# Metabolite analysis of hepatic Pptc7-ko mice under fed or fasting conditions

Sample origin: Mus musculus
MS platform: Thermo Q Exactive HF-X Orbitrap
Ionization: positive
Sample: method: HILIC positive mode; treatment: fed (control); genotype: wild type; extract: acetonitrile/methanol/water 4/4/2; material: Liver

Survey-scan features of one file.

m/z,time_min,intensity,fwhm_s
83.0609,24.26,1.2e6,4
96.0687,24.26,6.1e5,5
97.0765,24.27,6.6e5,4
160.0744,24.27,3.0e5,3
126.0939,24.30,6.8e5,22
100.0398,24.32,1.5e6,11
121.1014,24.32,2.3e5,12
123.4145,24.33,6.5e5,5
123.9960,24.33,4.0e5,7
83.0609,24.35,1.5e6,10
160.0744,24.35,3.2e5,5
126.0939,24.36,5.8e5,8
98.0479,24.38,2.9e6,9
83.0502,24.38,9.3e5,8
123.1695,24.38,6.5e5,2
124.1782,24.38,4.7e5,2
82.1023,24.38,2.1e5,5
85.0290,24.39,3.7e5,21
124.1590,24.40,2.6e5,18
123.0076,24.41,5.0e5,8
100.0397,24.44,1.7e6,10
79.0297,24.44,1.7e6,3
112.0509,24.44,3.5e5,16
119.0605,24.44,3.1e5,10
122.0592,24.44,2.9e5,27
105.0451,24.45,6.5e5,4
69.0454,24.45,3.0e5,5
173.0821,24.45,2.5e5,4
122.9902,24.46,1.9e6,2
83.0609,24.46,1.8e6,2
123.9968,24.46,1.6e6,2
122.0714,24.46,8.8e5,4
97.0765,24.46,8.5e5,2
82.0046,24.46,6.5e5,3
96.0687,24.46,6.2e5,3
147.0663,24.46,2.6e5,12
188.0930,24.46,2.3e5,4
123.1676,24.47,1.6e6,5
124.1764,24.47,1.3e6,5
82.1011,24.47,5.3e5,5
